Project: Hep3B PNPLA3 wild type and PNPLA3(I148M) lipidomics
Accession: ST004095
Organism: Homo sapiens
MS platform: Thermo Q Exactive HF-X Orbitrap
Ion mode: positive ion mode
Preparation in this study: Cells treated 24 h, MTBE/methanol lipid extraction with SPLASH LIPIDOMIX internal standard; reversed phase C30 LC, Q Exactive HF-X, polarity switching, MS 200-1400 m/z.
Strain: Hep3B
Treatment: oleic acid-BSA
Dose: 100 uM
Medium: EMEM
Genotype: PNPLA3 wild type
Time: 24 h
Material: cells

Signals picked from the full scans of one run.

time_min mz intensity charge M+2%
20.72 869.256 9.9e6 - -
20.74 1709.553 2.4e8 1 84
20.75 1683.538 1.7e8 1 72
20.77 850.785 1.8e9 1 18
20.77 1657.522 9.2e7 1 63
20.78 824.770 8.9e8 1 17
20.78 551.503 1.4e8 1 7
20.78 1631.507 2.5e7 1 74
20.78 855.742 1.4e7 1 16
20.78 549.488 9.9e6 1 -
20.78 978.849 9.2e6 1 -
20.80 928.832 3.2e8 1 24
20.81 952.833 1.4e7 1 -
20.83 966.848 1.3e7 1 -
20.83 907.771 1.0e7 1 24
20.83 1723.568 9.2e6 1 80
20.84 1749.584 1.1e7 1 97
20.86 888.801 1.1e7 1 -
20.86 565.519 8.9e6 - -
20.87 980.863 3.4e8 1 25
20.89 838.785 5.3e7 1 -
20.89 369.351 1.0e7 1 -
20.90 916.832 7.8e8 1 23
20.90 954.848 2.3e8 1 26
20.90 617.550 2.2e7 1 10
20.90 921.787 1.3e7 1 27
20.90 1004.864 1.2e7 1 -
20.90 940.831 1.1e7 1 -
20.90 944.853 1.0e7 - -
20.90 1815.630 9.1e6 1 93
20.92 1789.616 2.0e7 1 83
20.93 890.817 1.3e9 1 21
20.93 1763.601 3.9e7 1 74
20.93 895.772 2.4e7 1 26
20.93 946.841 1.3e7 1 28
20.96 591.534 4.3e7 1 10
20.96 1737.586 3.3e7 1 81
20.98 864.801 9.6e8 1 19
20.98 942.848 2.8e7 1 -
20.98 565.519 2.4e7 1 8
20.98 1711.569 2.2e7 1 81
20.98 920.826 1.2e7 1 25
20.99 1006.879 2.2e8 1 29
20.99 869.757 2.2e7 1 23
21.02 838.785 2.4e8 1 19
21.02 843.741 1.0e7 1 -
21.04 980.864 2.7e8 1 27
21.04 968.864 2.1e7 1 -
21.04 1032.895 1.4e7 1 39
21.05 985.819 1.2e7 1 25
21.08 935.803 3.3e7 1 21
21.08 986.873 1.5e7 1 25
21.10 930.848 3.2e9 1 23
21.10 958.868 2.4e7 1 -
21.11 1843.664 2.0e8 1 93
21.11 631.565 9.0e7 1 11
21.11 603.534 4.9e7 1 -
21.11 204.959 9.3e6 - -
21.12 939.214 8.9e6 - -
21.14 1817.648 1.9e8 1 83
21.14 202.068 9.2e6 - -
21.15 1791.633 2.1e8 1 84
21.17 904.833 2.9e9 1 22
21.17 909.788 1.9e7 1 22
21.17 912.847 1.4e7 - -
21.17 896.922 1.3e7 - -
21.17 905.730 1.2e7 - -
21.17 897.914 8.9e6 - -
21.18 1765.617 1.5e8 1 78
21.18 605.550 1.0e8 1 11
21.22 878.817 2.1e9 1 20
21.22 1739.602 1.3e8 1 80
21.22 577.519 4.8e7 1 -
21.23 1713.586 6.3e7 1 81
21.23 883.772 2.4e7 1 26
21.23 934.843 1.1e7 1 17
21.25 579.535 8.3e7 1 8
21.25 551.503 3.3e7 1 8
21.26 852.801 1.0e9 1 19
21.26 1687.569 2.5e7 1 71
21.27 857.757 1.9e7 1 19
21.29 1008.895 6.0e7 1 26
21.29 956.864 5.5e7 1 -
21.29 666.619 2.4e7 1 15
21.30 369.351 1.8e8 1 5
21.30 1211.140 1.9e7 1 39
21.30 1263.172 1.5e7 1 46
21.30 1807.694 9.1e6 1 87
21.32 982.879 6.4e7 1 -
21.32 692.634 1.4e7 1 13
21.33 944.864 2.2e8 1 24
21.35 866.817 4.5e7 - -
21.35 1032.895 1.2e7 1 -
21.35 971.882 9.9e6 1 -
21.36 718.649 9.7e6 1 18
21.38 918.849 4.4e8 1 23
21.38 923.804 2.0e7 1 23
21.39 970.880 1.1e7 - -
21.39 619.566 8.9e6 1 12
21.41 1034.911 2.7e7 1 31
21.42 892.833 3.5e8 1 20
21.42 897.788 2.0e7 1 20
21.47 866.817 1.2e8 1 21
21.48 904.832 4.6e7 1 -
21.48 930.848 3.2e7 1 -
21.48 878.816 2.5e7 1 -
21.48 902.817 1.8e7 1 -
21.48 876.802 1.6e7 1 -
21.49 369.352 6.4e7 1 4
21.49 701.619 4.2e7 - -
21.49 685.624 1.9e7 - -
21.51 984.895 8.7e7 1 41
21.51 744.665 7.3e7 1 17
21.51 963.835 3.0e7 1 24
21.51 631.566 1.4e7 1 -
21.51 1014.906 1.3e7 1 27
21.51 1471.297 1.1e7 1 73
21.52 958.880 1.6e9 1 24
21.52 1899.727 3.3e7 1 97
21.52 1685.511 1.3e7 1 89
21.52 603.535 1.1e7 1 -
21.54 659.597 2.8e7 1 13
21.55 1873.711 4.1e7 1 84
21.55 577.519 1.1e7 1 -
21.57 932.864 1.5e9 1 23
21.57 1847.695 4.4e7 1 93
21.57 686.627 9.6e6 1 -
21.58 937.819 2.8e7 1 23
21.58 988.890 1.4e7 1 26
21.60 633.581 2.8e7 1 12
21.61 1821.680 3.1e7 1 84
21.61 605.550 2.0e7 1 -
21.63 906.849 9.5e8 1 21
21.64 911.804 2.7e7 1 20
21.64 1795.664 2.5e7 1 85
21.64 962.874 1.5e7 1 20
21.66 1769.648 1.4e7 1 71
21.67 880.833 5.2e8 1 20
21.67 579.535 1.9e7 1 8
21.67 885.789 1.8e7 1 19
21.67 607.566 1.6e7 1 13
21.68 1010.911 1.4e7 1 36
21.71 1333.322 1.1e8 1 48
21.71 675.678 6.7e7 1 14
21.71 972.895 3.6e7 1 27
21.71 1983.926 2.1e7 1 82
21.71 1332.317 1.2e7 - -
21.71 1026.995 1.0e7 1 31
21.73 1326.278 2.4e8 1 47
21.74 1976.881 4.2e7 1 106
21.74 1325.272 1.7e7 - -
21.76 369.351 1.4e9 1 4
21.76 1319.235 4.4e8 1 50
21.76 668.634 1.7e8 1 14
21.76 243.211 1.9e7 1 -
21.76 257.226 1.5e7 1 -
21.76 1302.208 1.4e7 1 55
21.76 287.273 1.3e7 1 -
21.76 259.242 1.0e7 1 -
21.76 215.179 1.0e7 1 -
21.77 1969.836 6.6e7 1 -
21.77 1019.952 3.1e7 1 29
21.79 946.880 3.5e7 1 23
21.82 1943.822 1.1e7 1 -
21.83 1293.220 4.4e7 1 49
21.83 920.864 4.0e7 1 22
21.83 1917.806 1.3e7 1 108
21.83 720.666 9.0e6 1 15
21.86 1267.204 1.2e8 1 44
21.86 383.367 5.7e7 1 5
21.86 1891.790 5.6e7 1 104
21.86 1307.235 2.9e7 1 52
21.86 642.619 2.3e7 1 13
21.86 1250.178 1.3e7 1 45
21.86 1931.819 1.3e7 1 109
21.88 746.682 7.3e7 1 17
21.88 1371.267 1.2e7 1 58
21.88 682.654 9.1e6 1 12
21.89 894.849 1.3e7 1 23
21.91 1013.928 2.8e7 1 21
21.92 986.911 1.0e9 1 25
21.92 991.866 2.6e7 1 22
21.92 1955.790 1.2e7 1 107
21.92 1042.936 9.9e6 1 36
21.94 702.622 2.2e7 - -
21.94 687.629 2.1e7 1 12
21.94 1929.774 1.8e7 1 101
21.95 960.896 8.6e8 1 25
21.95 1903.759 1.3e7 1 98
21.97 965.851 2.4e7 1 23
21.97 1016.920 1.3e7 1 31
21.97 661.613 9.8e6 1 -
22.01 1012.926 3.6e7 - -
22.01 772.697 1.5e7 1 16
22.01 681.651 1.5e7 - -
22.04 934.880 3.0e8 1 23
22.04 939.835 1.5e7 1 22
22.09 908.864 1.2e8 1 20
22.12 1000.927 6.5e7 1 28
22.15 974.912 7.2e7 1 24
22.25 369.351 2.1e8 1 4
22.25 1375.297 9.6e7 1 53
22.25 696.665 4.3e7 1 14
22.25 948.896 3.8e7 1 23
22.30 1014.943 4.1e8 1 28
22.31 1019.897 1.9e7 1 27
22.31 1041.956 1.2e7 1 31
22.39 369.351 1.2e8 1 4
22.39 1323.266 4.2e7 1 54
22.39 1975.883 1.0e7 1 -
22.42 988.927 4.3e8 1 26
22.43 993.882 1.7e7 1 28
22.46 962.911 3.6e8 1 24
22.46 967.867 2.1e7 1 23
22.46 1018.937 1.0e7 1 32
22.49 1028.959 9.1e6 1 36
22.51 936.896 9.0e7 1 23
22.64 1002.943 3.7e7 1 27
22.68 1042.974 3.6e7 1 29
22.68 976.927 3.6e7 1 24
22.72 920.901 9.2e6 1 22
22.75 950.911 8.8e6 1 24
22.76 369.352 7.7e7 1 4
22.76 1431.360 3.7e7 1 58
22.76 724.697 1.9e7 1 14
22.87 1016.958 1.1e8 1 27
22.91 990.943 1.1e8 1 26
22.98 964.927 3.7e7 1 25
23.35 369.352 7.4e7 1 5
23.35 1487.423 4.9e7 1 63
23.35 752.728 2.2e7 1 16
23.41 1018.974 9.4e6 1 32
24.02 369.351 1.4e7 1 4
